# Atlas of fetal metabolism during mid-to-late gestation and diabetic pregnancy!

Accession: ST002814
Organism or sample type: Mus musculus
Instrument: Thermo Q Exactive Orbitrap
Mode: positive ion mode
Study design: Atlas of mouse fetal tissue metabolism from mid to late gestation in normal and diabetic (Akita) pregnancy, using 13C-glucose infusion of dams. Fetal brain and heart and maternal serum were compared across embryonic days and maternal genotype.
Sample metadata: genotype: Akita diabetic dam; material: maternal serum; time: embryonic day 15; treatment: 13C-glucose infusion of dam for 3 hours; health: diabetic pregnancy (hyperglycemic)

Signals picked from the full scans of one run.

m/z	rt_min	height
167.154	0.18	2.6e4
268.103	0.30	4.5e3
138.091	0.47	4.4e3
231.050	0.58	5.0e3
251.127	0.58	4.6e3
225.184	0.58	4.2e3
137.025	0.58	4.0e3
283.102	0.58	3.8e3
157.169	0.69	4.9e4
216.195	0.69	5.8e3
135.116	0.69	5.1e3
134.081	0.69	4.9e3
426.163	0.69	4.3e3
141.127	0.69	3.8e3
382.039	0.75	5.3e3
234.115	0.75	5.2e3
262.123	0.75	5.2e3
118.052	0.75	4.3e3
234.037	0.81	6.0e3
118.072	0.81	5.5e3
190.097	0.81	5.3e3
229.199	0.81	4.8e3
255.068	0.81	4.6e3
212.174	0.86	6.2e4
212.131	0.86	3.9e4
171.172	0.86	1.0e4
118.120	0.86	6.7e3
299.257	0.86	5.3e3
265.165	0.86	4.7e3
371.314	0.86	4.4e3
184.108	0.92	5.1e3
405.221	0.92	5.1e3
205.118	0.92	4.7e3
234.064	0.92	4.5e3
104.067	0.92	4.2e3
141.065	0.92	4.0e3
212.118	0.98	1.6e4
104.099	0.98	8.8e3
147.080	0.98	6.3e3
423.247	0.98	5.2e3
422.182	0.98	4.6e3
142.948	0.98	4.5e3
212.178	1.04	5.2e4
212.065	1.04	1.9e4
182.117	1.04	5.2e3
76.040	1.04	5.1e3
174.148	1.04	5.1e3
262.943	1.04	4.7e3
211.066	1.04	4.4e3
166.049	1.04	4.4e3
210.071	1.09	5.8e3
433.040	1.09	5.5e3
168.113	1.15	5.8e3
104.074	1.15	4.9e3
110.060	1.15	4.1e3
212.174	1.20	4.9e4
212.010	1.20	3.9e4
313.982	1.20	4.5e3
212.090	1.26	1.2e5
315.157	1.26	1.0e5
202.068	1.26	1.6e4
478.973	1.42	3.4e5
387.990	1.42	3.0e5
350.570	1.47	3.9e5
267.784	1.47	3.8e5
427.263	1.47	3.7e5
463.781	1.47	3.0e5
401.058	1.47	2.4e5
347.534	1.47	1.8e5
540.361	1.51	3.8e5
90.066	1.51	3.7e5
325.320	1.51	3.6e5
464.283	1.51	3.4e5
299.257	1.51	3.3e5
394.584	1.51	3.0e5
772.582	1.51	2.8e5
323.471	1.51	2.7e5
87.399	1.51	2.6e5
484.787	1.51	2.5e5
87.063	1.51	2.5e5
433.780	1.56	3.8e5
226.216	1.56	3.6e5
521.656	1.56	3.3e5
141.127	1.56	3.2e5
438.377	1.56	3.1e5
589.564	1.56	2.9e5
898.781	1.56	2.7e5
625.513	1.56	2.6e5
209.153	1.56	2.3e5
451.163	1.60	4.0e5
392.768	1.60	3.9e5
256.178	1.60	3.9e5
319.185	1.60	3.7e5
343.198	1.60	3.5e5
444.331	1.60	3.3e5
189.112	1.60	3.1e5
522.247	1.60	2.7e5
341.242	1.65	3.8e5
432.237	1.65	3.7e5
135.116	1.65	3.5e5
385.163	1.65	3.5e5
278.297	1.65	3.5e5
703.573	1.65	3.3e5
341.315	1.65	3.2e5
81.069	1.65	3.2e5
195.137	1.65	3.1e5
165.163	1.65	3.0e5
278.196	1.65	2.7e5
179.179	1.65	2.5e5
279.231	1.69	3.8e5
71.085	1.69	3.6e5
147.116	1.69	3.3e5
399.143	1.69	3.2e5
163.148	1.69	2.9e5
168.138	1.69	2.7e5
285.297	1.69	2.5e5
127.111	1.69	2.3e5
276.180	1.69	1.8e5
263.196	1.74	4.0e5
326.231	1.74	3.9e5
118.065	1.74	3.7e5
234.169	1.74	3.6e5
563.635	1.74	3.6e5
213.148	1.74	3.5e5
214.180	1.74	2.9e5
239.163	1.74	2.9e5
119.085	1.74	2.8e5
121.101	1.74	2.7e5
318.239	1.74	2.6e5
110.104	1.74	2.1e5
292.239	1.79	3.9e5
291.242	1.79	2.9e5
300.179	1.79	2.5e5
248.149	1.79	2.5e5
169.085	1.79	2.5e5
244.154	1.79	2.4e5
170.121	1.79	2.4e5
181.122	1.83	3.6e5
204.122	1.83	3.5e5
478.291	1.83	3.2e5
278.159	1.83	3.0e5
336.200	1.83	3.0e5
157.085	1.83	2.9e5
433.148	1.83	2.3e5
230.174	1.88	3.7e5
542.321	1.88	3.1e5
644.486	1.88	3.1e5
216.195	1.88	3.1e5
278.185	1.88	3.0e5
199.132	1.88	2.8e5
224.164	1.88	2.5e5
227.127	1.88	2.4e5
417.153	1.88	1.9e5
450.174	1.93	3.7e5
117.091	1.93	3.6e5
441.331	1.93	3.4e5
202.216	1.93	3.3e5
167.106	1.93	2.4e5
172.107	1.93	2.3e5
546.352	1.93	2.3e5
179.063	1.93	2.2e5
232.154	1.93	2.0e5
186.112	1.97	4.0e5
230.139	1.97	3.2e5
143.106	1.97	3.0e5
281.101	1.97	2.5e5
144.102	1.97	1.8e5
310.221	2.02	3.5e5
302.159	2.02	3.1e5
172.096	2.02	2.9e5
138.127	2.02	2.1e5
196.125	2.02	2.0e5
216.123	2.02	1.8e5
282.248	2.07	2.4e5
385.341	2.12	3.6e5
146.060	2.12	3.2e5
280.318	2.12	3.0e5
401.336	2.12	2.6e5
395.362	2.12	2.4e5
342.310	2.16	2.8e5
146.117	2.16	2.8e5
158.081	2.16	2.7e5
383.325	2.16	2.6e5
311.305	2.16	1.5e5
590.358	2.16	1.5e5
877.801	2.16	1.5e5
922.781	2.16	1.4e5
920.766	2.16	1.4e5
283.407	2.16	1.3e5
197.093	2.16	1.2e5
901.801	2.16	1.2e5
203.127	2.16	9.9e4
469.399	2.16	9.7e4
714.615	2.16	9.2e4
905.592	2.16	8.1e4
462.296	2.22	3.2e5
162.112	2.22	3.2e5
222.052	2.22	2.9e5
313.320	2.22	2.5e5
251.048	2.22	1.3e5
